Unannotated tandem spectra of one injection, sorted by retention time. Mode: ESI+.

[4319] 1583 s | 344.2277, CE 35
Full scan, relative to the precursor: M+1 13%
Big peaks: 327.1722
Mid-size peaks: 328.2457

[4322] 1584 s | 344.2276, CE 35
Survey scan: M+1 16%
Big peaks: 327.1550
Mid-size peaks: 328.1861

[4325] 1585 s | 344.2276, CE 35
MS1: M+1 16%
Big peaks: 327.1837
Mid-size peaks: 328.2889

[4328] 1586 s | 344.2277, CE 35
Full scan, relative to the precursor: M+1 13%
Big peaks: 327.2020
Small peaks: 328.2923

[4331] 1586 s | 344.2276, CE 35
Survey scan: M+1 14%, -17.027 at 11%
Big peaks: 327.1853
Mid-size peaks: 328.2945

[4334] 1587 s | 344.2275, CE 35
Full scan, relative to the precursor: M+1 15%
Big peaks: 327.1865
Mid-size peaks: 328.2638

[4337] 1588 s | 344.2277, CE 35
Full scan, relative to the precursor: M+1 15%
Big peaks: 327.1957
Mid-size peaks: 328.2128

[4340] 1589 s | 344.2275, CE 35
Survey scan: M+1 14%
Big peaks: 327.1613
Mid-size peaks: 328.1974

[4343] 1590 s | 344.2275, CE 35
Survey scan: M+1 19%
Big peaks: 327.2302
Mid-size peaks: 328.2035

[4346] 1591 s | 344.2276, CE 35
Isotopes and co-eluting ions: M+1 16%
Big peaks: 327.1775
Mid-size peaks: 328.2598

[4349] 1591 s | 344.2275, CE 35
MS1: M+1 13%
Big peaks: 327.1445
Mid-size peaks: 328.2073

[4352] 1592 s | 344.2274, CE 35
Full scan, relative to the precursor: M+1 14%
Big peaks: 327.2090
Mid-size peaks: 328.2873

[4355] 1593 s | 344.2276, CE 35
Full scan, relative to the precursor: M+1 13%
Big peaks: 327.2150
Mid-size peaks: 328.2443

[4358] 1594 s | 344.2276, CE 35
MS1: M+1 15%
Big peaks: 327.2235
Mid-size peaks: 328.2596

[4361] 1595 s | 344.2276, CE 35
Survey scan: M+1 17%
Big peaks: 327.1488
Mid-size peaks: 328.2700

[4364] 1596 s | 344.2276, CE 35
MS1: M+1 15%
Big peaks: 327.2381
Mid-size peaks: 328.2730

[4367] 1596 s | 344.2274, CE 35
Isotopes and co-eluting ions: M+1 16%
Big peaks: 327.1889
Mid-size peaks: 328.2286

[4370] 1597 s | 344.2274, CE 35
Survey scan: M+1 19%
Big peaks: 327.2036
Mid-size peaks: 328.2881

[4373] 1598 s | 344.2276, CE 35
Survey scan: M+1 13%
Big peaks: 327.1584
Mid-size peaks: 328.3061

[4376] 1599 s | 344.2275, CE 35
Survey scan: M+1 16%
Big peaks: 327.1997
Mid-size peaks: 328.2526

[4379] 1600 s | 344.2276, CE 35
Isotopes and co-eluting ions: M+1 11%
Big peaks: 327.2092
Mid-size peaks: 328.2861

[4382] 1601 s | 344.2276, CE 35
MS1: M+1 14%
Big peaks: 327.2122
Mid-size peaks: 328.2488

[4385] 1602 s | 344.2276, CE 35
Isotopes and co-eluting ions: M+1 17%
Big peaks: 327.1839
Mid-size peaks: 328.1694

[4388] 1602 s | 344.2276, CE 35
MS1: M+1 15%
Big peaks: 327.1661
Mid-size peaks: 328.3106

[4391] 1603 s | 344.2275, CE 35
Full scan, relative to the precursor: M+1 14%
Big peaks: 327.1638
Mid-size peaks: 328.2067

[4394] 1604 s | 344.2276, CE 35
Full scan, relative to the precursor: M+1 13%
Big peaks: 327.2057
Mid-size peaks: 328.2581

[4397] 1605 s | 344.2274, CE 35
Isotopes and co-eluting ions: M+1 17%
Big peaks: 327.1717
Mid-size peaks: 328.1843

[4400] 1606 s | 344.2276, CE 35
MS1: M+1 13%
Big peaks: 327.1833
Mid-size peaks: 328.2983

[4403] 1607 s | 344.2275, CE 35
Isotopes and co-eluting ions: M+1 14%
Big peaks: 327.2257
Mid-size peaks: 328.1869

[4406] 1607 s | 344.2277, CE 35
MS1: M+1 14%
Big peaks: 327.1486
Mid-size peaks: 328.2847

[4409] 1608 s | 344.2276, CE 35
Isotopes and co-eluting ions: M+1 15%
Big peaks: 327.1744
Mid-size peaks: 328.2741

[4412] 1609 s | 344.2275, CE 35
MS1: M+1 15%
Big peaks: 327.1808
Mid-size peaks: 328.2904

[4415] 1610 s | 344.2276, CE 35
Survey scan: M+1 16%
Big peaks: 327.1694
Mid-size peaks: 328.2627

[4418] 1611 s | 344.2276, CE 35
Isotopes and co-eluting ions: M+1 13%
Big peaks: 327.1685
Mid-size peaks: 328.1597

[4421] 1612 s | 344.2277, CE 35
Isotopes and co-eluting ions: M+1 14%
Big peaks: 327.2208
Mid-size peaks: 328.1893

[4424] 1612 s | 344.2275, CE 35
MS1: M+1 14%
Big peaks: 327.1693
Mid-size peaks: 328.2581

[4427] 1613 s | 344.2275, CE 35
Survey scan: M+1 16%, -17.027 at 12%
Big peaks: 327.1910
Mid-size peaks: 328.2121

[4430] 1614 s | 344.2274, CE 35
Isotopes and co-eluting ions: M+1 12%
Big peaks: 327.1635
Mid-size peaks: 328.3024

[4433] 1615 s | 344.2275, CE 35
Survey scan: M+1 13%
Big peaks: 327.1862
Mid-size peaks: 328.1888

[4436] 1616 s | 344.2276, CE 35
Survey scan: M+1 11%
Big peaks: 327.1533
Mid-size peaks: 328.1972

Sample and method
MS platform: LTQ-FT (Thermo Fisher Scientific)
Sample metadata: blank injection
Data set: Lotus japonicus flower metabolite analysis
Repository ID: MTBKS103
